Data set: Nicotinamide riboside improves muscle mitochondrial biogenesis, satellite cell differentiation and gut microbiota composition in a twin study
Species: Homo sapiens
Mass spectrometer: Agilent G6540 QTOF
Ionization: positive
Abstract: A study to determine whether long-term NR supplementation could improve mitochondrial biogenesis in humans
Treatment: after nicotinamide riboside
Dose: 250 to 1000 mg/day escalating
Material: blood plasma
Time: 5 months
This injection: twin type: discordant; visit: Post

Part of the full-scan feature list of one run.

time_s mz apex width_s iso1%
65 381.339 6.8e2 35 -
65 601.469 4.4e2 13 -
65 796.613 4.0e2 5 -
66 139.122 1.4e3 7 -
66 266.174 1.1e3 5 -
66 697.526 1.0e3 7 66
66 713.500 1.0e3 5 52
66 370.250 8.8e2 5 -
66 672.524 6.3e2 15 -
66 257.221 5.6e2 9 -
66 422.348 5.1e2 17 -
66 566.426 4.3e2 3 -
66 153.138 3.8e2 12 -
67 512.415 2.2e3 154 -
67 395.325 1.3e3 6 39
67 377.187 9.8e2 2 -
67 145.985 8.2e2 9 -
67 199.082 7.1e2 7 -
67 695.512 5.6e2 5 -
67 407.334 4.3e2 13 -
67 398.373 9.0e2 13 -
67 495.362 8.9e2 3 -
67 488.276 7.9e2 4 40
67 229.197 4.7e2 8 -
67 369.348 4.3e2 7 -
67 174.123 4.0e2 6 -
68 645.496 2.0e3 6 38
68 105.954 1.5e3 15 -
68 330.226 1.3e3 5 -
68 185.092 1.2e3 2 -
68 659.510 7.7e2 14 -
68 213.146 5.3e2 11 -
68 141.102 5.1e2 10 -
68 272.186 1.9e3 4 -
68 164.102 1.1e3 2 -
68 659.517 6.9e2 5 -
68 243.208 5.5e2 8 -
68 634.494 4.5e2 6 -
68 334.301 4.5e2 5 -
68 587.284 4.5e2 4 -
68 182.985 4.1e2 9 -
69 633.499 8.8e2 4 -
69 589.304 6.3e2 2 -
69 271.203 6.0e2 6 -
69 64.015 5.9e2 13 -
69 665.459 5.7e2 10 -
69 347.315 4.8e2 5 -
70 364.342 1.7e3 18 -
70 174.149 9.5e2 4 -
70 297.255 8.8e2 4 -
70 513.421 7.4e2 7 -
70 90.935 6.3e2 11 -
70 202.180 5.9e2 12 -
70 195.185 5.1e2 11 -
70 185.127 4.6e2 9 -
70 381.310 6.5e2 4 -
70 168.122 5.9e2 13 -
70 358.093 5.7e2 10 -
70 428.382 4.8e2 15 -
70 251.186 4.7e2 4 -
70 515.414 4.1e2 7 -
70 200.165 3.9e2 9 -
70 347.320 3.9e2 9 -
71 619.480 2.3e3 4 43
71 350.326 2.2e3 18 -
71 222.149 1.9e3 3 -
71 302.197 1.7e3 3 -
71 100.076 8.9e2 3 -
71 346.259 8.9e2 5 -
71 100.112 7.5e2 4 -
71 195.148 6.9e2 11 -
71 557.445 6.3e2 39 -
71 608.465 5.6e2 4 -
71 601.473 4.9e2 5 -
71 131.161 4.6e2 5 -
71 380.337 2.1e3 39 -
71 538.386 1.1e3 5 46
71 328.212 8.5e2 4 -
71 590.313 6.2e2 3 -
71 242.224 5.7e2 13 -
71 142.061 4.8e2 3 -
72 676.286 2.0e3 3 30
72 154.053 1.7e3 2 -
72 606.448 1.5e3 3 36
72 302.106 1.4e3 4 -
72 337.143 1.3e3 8 -
72 582.295 9.3e2 3 -
72 391.342 7.4e2 31 -
72 385.353 6.3e2 6 -
72 171.148 4.5e2 12 -
72 344.227 4.3e2 10 -
73 536.372 1.2e3 4 53
73 566.322 1.2e3 4 54
73 613.258 1.0e3 5 -
73 299.139 7.9e2 4 -
73 614.262 7.4e2 4 -
73 351.329 7.0e2 16 -
73 112.040 5.8e2 6 -
73 602.351 5.3e2 3 -
73 142.097 5.2e2 6 -
73 615.253 4.6e2 4 -
73 125.071 4.1e2 21 -
73 234.097 3.9e2 7 -
73 562.326 2.1e3 4 34
73 311.313 1.3e3 12 -
73 1023.675 8.4e2 3 51
73 1089.684 8.3e2 3 57
73 312.159 6.3e2 12 -
73 1025.694 5.7e2 2 -
73 156.113 4.7e2 9 -
73 365.347 4.3e2 4 -
74 621.272 9.9e2 4 37
74 580.431 9.6e2 5 47
74 193.142 8.9e2 12 -
74 959.681 5.9e2 2 -
74 396.335 5.8e2 4 -
74 229.198 5.7e2 10 -
74 623.281 5.6e2 3 -
74 168.102 5.2e2 4 -
74 334.307 4.5e2 7 -
74 560.311 2.3e3 4 35
74 227.175 2.0e3 12 -
74 226.179 9.7e2 11 -
74 243.207 5.2e2 6 -
74 586.270 5.1e2 10 -
74 601.468 4.7e2 20 -
74 172.099 4.3e2 9 -
74 184.168 4.3e2 3 -
74 157.171 4.0e2 7 -
75 578.417 2.2e3 4 25
75 504.344 1.5e3 4 33
75 611.242 1.1e3 3 -
75 585.374 9.0e2 4 -
75 181.133 6.5e2 10 -
75 576.400 5.3e2 4 -
75 440.380 5.0e2 9 -
75 392.340 4.6e2 5 -
75 538.539 4.3e2 8 -
75 178.158 4.0e2 9 -
76 999.676 1.8e3 3 57
76 502.328 1.2e3 6 -
76 1031.708 1.1e3 4 -
76 719.568 1.0e3 4 61
76 409.371 7.3e2 24 -
76 600.403 5.2e2 6 -
76 558.295 2.2e3 3 21
76 1029.688 1.4e3 2 -
76 717.554 1.2e3 5 44
76 598.385 8.6e2 4 -
76 242.220 5.5e2 6 -
76 721.583 5.1e2 4 -
76 123.098 4.1e2 4 -
77 975.677 1.6e3 3 50
77 566.453 1.3e3 4 -
77 590.454 1.2e3 4 44
77 199.129 6.7e2 7 -
77 195.187 6.6e2 7 -
78 1005.686 1.6e3 3 -
78 466.324 1.4e3 4 -
78 152.071 1.3e3 3 -
78 585.228 1.2e3 3 -
78 1037.655 1.2e3 5 77
78 333.299 7.9e2 17 -
78 378.322 7.0e2 17 -
78 1071.735 6.9e2 3 -
78 575.319 5.4e2 2 -
78 313.274 5.2e2 3 -
78 1303.913 3.9e2 3 -
78 1253.898 8.0e2 3 94
78 574.318 7.4e2 4 -
78 1044.584 6.3e2 2 -
78 1277.899 5.8e2 4 75
78 1281.931 5.0e2 17 -
78 768.590 4.0e2 4 -
79 595.255 1.4e3 4 -
79 590.321 1.0e3 2 -
79 147.077 7.2e2 4 -
79 256.174 5.8e2 10 -
79 223.216 5.7e2 5 -
79 567.456 5.4e2 3 -
79 122.053 5.3e2 7 -
79 262.250 5.1e2 4 -
79 710.205 4.7e2 17 -
79 185.077 1.6e3 7 -
79 1061.654 1.4e3 2 69
79 1135.666 1.3e3 2 -
79 1137.685 1.0e3 2 -
79 590.380 8.2e2 2 -
79 167.092 7.7e2 2 -
79 1117.711 7.0e2 2 -
79 378.326 6.9e2 9 -
79 665.460 3.9e2 4 -
80 1073.744 1.2e3 4 47
80 582.293 1.1e3 3 -
80 644.492 1.0e3 10 -
80 562.422 8.2e2 3 -
80 336.313 7.6e2 4 -
80 679.511 5.9e2 9 -
80 532.337 5.0e2 2 -
81 562.327 2.0e3 4 35
81 292.158 1.0e3 3 -
81 175.988 5.5e2 5 -
81 136.048 1.1e3 5 -
81 231.145 5.9e2 4 -
82 506.360 2.4e3 6 35
82 172.119 1.3e3 4 -
82 152.022 7.8e2 6 -
82 1085.668 6.1e2 5 -
82 87.091 4.8e2 3 -
82 59.060 2.0e3 4 -
82 302.196 1.6e3 2 -
82 1589.049 1.4e3 4 90
82 537.407 7.3e2 4 -
82 72.044 6.9e2 3 -
82 1083.668 6.5e2 2 -
82 289.292 4.2e2 8 -
83 1587.038 9.7e2 4 90
83 672.289 9.6e2 4 -
83 151.061 9.0e2 3 -
83 767.518 7.6e2 4 -
83 347.313 4.4e2 8 -
84 560.310 2.3e3 4 -
84 217.014 1.5e3 6 -
84 396.162 1.4e3 2 -
84 339.288 1.2e3 2 -
84 169.097 9.6e2 5 -
84 621.271 8.6e2 3 -
84 1055.706 8.3e2 3 -
84 534.355 7.7e2 4 -
84 1071.170 7.0e2 2 -
84 416.315 6.3e2 4 -
84 330.226 5.5e2 12 -
84 1081.658 5.2e2 3 72
84 682.327 1.4e3 4 -
84 271.166 8.1e2 4 -
84 532.340 7.6e2 4 -
84 1054.688 7.0e2 2 -
84 1051.677 6.9e2 3 -
84 1096.616 5.9e2 3 -
84 1585.016 4.8e2 2 -
84 1305.932 3.9e2 6 -
85 987.642 1.4e3 3 -
85 1104.604 1.6e3 3 70
85 1559.004 1.5e3 2 90
85 534.390 8.1e2 2 -
85 1055.642 7.1e2 2 53
86 1080.605 1.3e3 3 80
86 963.643 1.2e3 4 -
86 782.966 5.9e2 5 -
86 1277.897 3.9e2 8 -
87 104.107 1.4e3 5 -
87 1532.989 7.0e2 4 94
87 671.323 5.8e2 4 -
87 1042.130 5.7e2 3 -
87 1501.034 4.0e2 2 -
87 313.275 2.2e3 5 -
87 1030.132 1.1e3 4 100
87 599.441 1.0e3 3 -
87 1278.299 6.7e2 2 -
87 1279.915 4.6e2 9 -
88 497.220 2.1e3 4 -
88 1019.135 1.7e3 4 39
88 1508.990 1.6e3 4 82
88 554.393 1.4e3 4 34
88 1253.907 8.2e2 6 63
88 1266.301 7.3e2 3 85
88 1539.916 4.7e2 4 -
88 1035.636 4.4e2 4 79
88 1053.618 3.9e2 2 -
89 255.146 1.7e3 7 -
89 1044.583 1.7e3 4 62
89 1484.988 9.5e2 3 98
89 783.468 7.2e2 5 -
89 200.139 5.8e2 5 -
89 780.560 4.2e2 5 69
89 595.257 1.6e3 4 -
89 1011.640 1.5e3 3 46
89 384.774 1.4e3 4 -
89 523.297 1.3e3 3 -
89 770.465 8.9e2 4 112
89 476.312 8.2e2 4 -
89 788.612 4.5e2 12 -
90 516.306 2.1e3 4 32
90 987.641 2.1e3 3 56
90 506.360 1.6e3 5 -
90 596.263 1.0e3 5 -
90 266.175 1.0e3 2 -
90 186.124 9.4e2 7 -
90 506.323 8.1e2 4 44
90 208.134 8.1e2 4 -
90 1001.664 1.8e3 4 62
90 976.652 8.8e2 2 -
90 574.317 8.7e2 9 -
90 999.651 7.4e2 4 -
90 267.178 5.0e2 2 -
90 116.070 3.9e2 10 -
91 480.311 1.3e3 4 -
91 640.319 1.2e3 4 -
91 409.371 7.7e2 10 -
91 1124.509 6.6e2 2 -
91 205.065 6.0e2 12 -
91 834.602 5.5e2 6 -
91 268.106 5.1e2 4 -
91 462.320 5.1e2 7 -
91 193.143 4.6e2 14 -
92 492.307 1.9e3 4 40
92 308.295 1.6e3 8 -
92 319.166 1.5e3 4 -
92 143.118 1.0e3 5 -
92 1126.510 6.2e2 3 -
92 365.344 5.8e2 15 -
92 285.296 5.5e2 8 -
92 286.203 5.1e2 4 -
92 485.368 4.9e2 3 -
92 542.426 4.6e2 4 -
92 154.062 2.3e3 3 -
92 181.084 1.6e3 3 -
92 711.101 6.8e2 3 -
92 813.007 6.7e2 3 -
92 242.222 6.5e2 15 -
92 632.182 6.1e2 4 -
92 346.133 4.7e2 5 -
92 127.086 4.2e2 9 -
92 709.100 4.1e2 2 -
92 148.112 4.0e2 13 -
93 159.028 1.1e3 2 -
93 195.186 6.2e2 6 -
93 399.164 6.0e2 2 -
93 713.098 4.9e2 2 -
93 211.144 4.4e2 6 -
93 244.191 1.3e3 64 -
93 60.081 1.2e3 3 -
93 227.174 1.2e3 12 -
93 229.199 7.1e2 7 -
93 381.341 5.5e2 10 -
93 172.097 5.3e2 4 -
93 59.060 4.9e2 22 -
93 290.285 4.4e2 6 -
93 428.383 4.0e2 7 -
94 663.454 2.2e3 105 -
94 935.610 9.9e2 3 61
94 506.265 8.5e2 3 -
94 378.323 6.5e2 7 -
94 210.160 6.0e2 7 -
94 985.622 4.8e2 3 -
94 257.224 4.6e2 10 -
95 139.123 1.6e3 4 -
95 351.330 6.3e2 8 -
95 481.348 5.8e2 3 -
95 595.260 5.5e2 8 -
95 171.150 5.2e2 9 -
95 584.264 5.0e2 6 -
95 262.254 4.1e2 6 -
95 195.149 4.1e2 4 -
95 630.182 4.0e2 2 -
95 336.316 8.8e2 7 -
95 688.522 4.8e2 26 -
95 119.089 4.3e2 7 -
95 252.206 4.3e2 5 -
95 464.282 4.2e2 2 -
96 628.501 6.4e2 12 -
96 162.127 6.0e2 13 -
96 631.174 4.4e2 5 -
96 396.358 4.0e2 7 -
96 601.474 3.9e2 8 -
96 585.228 7.3e2 8 52
96 269.150 5.3e2 3 -
96 300.201 4.7e2 5 -
97 540.366 8.4e2 6 -
97 585.476 6.2e2 51 -
97 316.322 5.2e2 14 -
97 528.435 3.9e2 9 -
98 466.293 7.5e2 6 -
98 292.154 1.8e3 4 -
98 454.329 9.6e2 5 -
98 110.060 8.2e2 7 -
98 279.130 8.0e2 3 -
98 58.065 6.1e2 3 -
98 156.113 6.0e2 10 -
98 59.073 4.9e2 4 -
98 181.169 4.5e2 8 -
98 289.295 3.9e2 11 -
99 112.050 2.4e3 3 -
99 454.373 5.6e2 15 -
99 371.169 5.3e2 3 -
99 435.180 5.0e2 5 -
100 218.077 5.5e2 15 -
100 226.180 9.7e2 20 -
100 322.284 6.5e2 22 -
100 488.313 5.3e2 4 -
100 172.097 3.9e2 8 -
101 466.329 2.3e3 4 23
101 276.194 1.2e3 5 -
101 428.383 5.7e2 40 -
101 708.499 5.4e2 12 -
101 111.055 4.6e2 9 -
101 223.217 3.9e2 11 -
101 122.054 8.4e2 6 -
101 243.207 6.9e2 4 -
101 283.176 5.9e2 11 -
